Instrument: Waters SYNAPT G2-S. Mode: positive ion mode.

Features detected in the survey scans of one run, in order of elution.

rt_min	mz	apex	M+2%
6.69	235.168	4.2e3	-
6.69	321.167	4.1e3	-
6.69	389.192	3.8e3	-
6.69	163.112	3.7e3	-
6.69	413.192	3.7e3	-
6.69	293.172	3.4e3	-
6.69	453.207	3.0e3	-
6.69	207.101	2.8e3	-
6.69	187.148	2.5e3	-
6.69	361.198	2.0e3	-
6.75	289.179	6.1e3	-
6.75	151.076	6.0e3	-
6.75	383.275	5.9e3	-
6.75	387.176	5.0e3	-
6.75	307.188	5.0e3	-
6.75	309.203	4.6e3	-
6.75	307.151	4.4e3	-
6.75	265.154	3.1e3	-
6.75	363.178	3.1e3	-
6.75	373.161	2.9e3	-
6.75	175.112	2.6e3	-
6.75	128.062	2.3e3	-
6.75	305.172	2.1e3	-
6.75	117.070	2.0e3	-
6.75	217.159	1.9e3	-
6.75	377.193	1.5e3	-
6.84	216.138	5.4e3	-
6.84	109.029	4.3e3	-
6.84	405.188	1.4e3	-
6.90	381.260	6.2e3	-
6.90	337.234	3.2e3	-
6.90	393.223	3.1e3	-
6.90	279.193	2.3e3	-
6.90	319.188	2.0e3	-
6.90	373.197	1.9e3	-
6.90	277.177	1.8e3	-
6.98	277.216	4.0e3	-
6.98	281.173	3.3e3	-
6.98	295.226	1.7e3	-
7.05	247.169	6.2e3	-
7.05	217.122	3.5e3	-
7.05	213.146	3.2e3	-
7.05	113.964	2.6e3	-
7.05	189.127	2.5e3	-
7.05	417.187	2.4e3	-
7.05	343.154	2.4e3	-
7.05	171.118	1.3e3	-
7.11	373.272	5.2e3	-
7.11	375.213	4.3e3	-
7.11	275.125	4.2e3	-
7.11	252.161	3.5e3	-
7.11	301.141	2.7e3	-
7.19	193.159	3.0e3	-
7.19	123.081	2.8e3	-
7.19	350.230	1.5e3	-
7.25	209.154	4.0e3	-
7.25	245.114	4.0e3	-
7.25	273.185	3.3e3	-
7.25	118.065	3.3e3	-
7.25	115.054	2.7e3	-
7.33	294.167	5.9e3	-
7.33	235.132	5.4e3	-
7.33	204.087	3.0e3	-
7.33	128.062	2.3e3	-
7.33	141.070	1.5e3	-
7.33	816.387	1.1e3	-
7.40	165.127	6.2e3	-
7.40	421.308	4.9e3	-
7.40	335.183	3.2e3	-
7.40	352.245	2.4e3	-
7.40	399.213	9.9e2	-
7.54	417.184	4.3e3	-
7.54	219.173	2.0e3	-
7.54	401.192	1.8e3	-
7.54	431.239	1.1e3	-
7.60	334.234	5.6e3	-
7.60	137.964	6.1e2	-
7.60	220.919	6.0e2	-
7.68	379.243	2.7e3	-
7.68	345.204	2.1e3	-
7.68	388.114	1.3e3	-
7.74	177.164	4.3e3	-
7.74	189.163	3.8e3	-
7.74	220.141	2.2e3	-
7.74	595.283	1.2e3	-
7.74	555.290	1.1e3	-
7.74	184.886	5.1e2	-
7.83	831.374	4.5e3	-
7.83	357.203	4.0e3	-
7.83	359.217	3.0e3	-
7.83	849.368	1.9e3	-
7.83	287.162	9.2e2	-
7.83	115.054	8.7e2	-
7.89	261.219	2.8e3	-
7.89	815.377	1.9e3	-
7.89	171.100	5.8e2	-
7.97	191.143	5.0e3	-
7.97	728.940	1.3e3	-
8.03	307.186	4.4e3	-
8.03	259.166	2.1e3	-
8.03	289.176	1.2e3	-
8.03	273.165	7.2e2	-
8.09	839.377	3.8e3	-
8.09	445.221	3.8e3	-
8.09	203.179	3.7e3	-
8.09	393.351	3.1e3	-
8.09	249.182	2.8e3	-
8.09	483.177	2.3e3	-
8.09	387.176	1.7e3	-
8.09	520.183	1.7e3	-
8.09	117.959	1.6e3	-
8.09	261.184	1.5e3	-
8.09	217.195	9.8e2	-
8.09	234.150	4.8e2	-
8.17	251.127	4.3e3	-
8.17	293.210	4.2e3	-
8.17	436.342	3.1e3	-
8.17	249.184	3.0e3	-
8.17	205.194	1.6e3	-
8.17	292.224	8.7e2	-
8.23	115.964	3.6e3	-
8.23	195.065	1.7e3	-
8.23	367.244	1.7e3	-
8.23	290.086	1.0e3	-
8.23	137.132	1.0e3	-
8.23	199.181	7.8e2	-
8.23	719.935	5.6e2	-
8.31	329.208	4.9e3	-
8.31	241.176	2.4e3	-
8.31	329.174	2.3e3	-
8.31	381.260	1.5e3	-
8.31	729.443	1.0e3	-
8.31	235.132	8.3e2	-
8.31	101.964	5.0e2	-
8.37	100.957	5.4e3	-
8.37	556.301	3.3e3	-
8.37	315.193	2.7e3	-
8.37	383.307	1.1e3	-
8.37	833.401	8.4e2	-
8.37	790.553	8.1e2	-
8.37	741.947	7.2e2	-
8.37	383.181	6.8e2	-
8.37	308.097	5.7e2	-
8.45	235.168	3.7e3	-
8.45	204.138	3.5e3	-
8.45	209.153	1.9e3	-
8.45	126.960	1.4e3	-
8.45	287.198	8.9e2	-
8.45	215.889	7.8e2	-
8.45	182.962	4.8e2	-
8.52	331.188	4.9e3	-
8.52	349.201	3.0e3	-
8.52	263.198	2.3e3	-
8.52	799.348	1.1e3	-
8.52	243.883	9.6e2	-
8.52	770.916	9.0e2	-
8.52	102.954	8.4e2	-
8.52	116.973	7.3e2	-
8.52	177.127	6.0e2	-
8.52	733.955	5.0e2	-
8.58	480.343	5.9e3	-
8.58	335.218	4.5e3	-
8.58	141.983	4.2e3	-
8.58	293.208	3.2e3	-
8.58	831.366	1.3e3	-
8.58	729.947	8.9e2	-
8.58	143.981	7.7e2	-
8.58	756.899	6.3e2	-
8.58	101.958	5.3e2	-
8.66	149.023	4.8e3	-
8.66	240.099	3.6e3	-
8.66	339.288	2.9e3	-
8.66	377.168	2.7e3	-
8.66	355.186	2.3e3	-
8.66	219.174	2.1e3	-
8.66	265.143	1.7e3	-
8.66	145.954	4.1e2	-
8.72	327.231	5.9e3	-
8.72	421.229	2.8e3	-
8.72	508.382	2.1e3	-
8.72	743.461	1.5e3	-
8.72	165.991	1.3e3	-
8.72	100.510	8.6e2	-
8.72	771.416	7.6e2	-
8.72	279.193	6.5e2	-
8.80	367.223	5.0e3	-
8.80	345.206	4.2e3	-
8.80	124.964	4.1e3	-
8.80	343.223	3.6e3	-
8.80	243.210	3.4e3	-
8.80	163.148	2.3e3	-
8.80	812.539	1.2e3	-
8.80	371.162	1.1e3	-
8.80	735.946	7.4e2	-
8.80	177.164	5.2e2	-
8.80	155.010	4.8e2	-
8.80	137.964	4.7e2	-
8.80	769.912	4.6e2	-
8.86	831.353	3.4e3	17
8.86	130.086	9.0e2	-
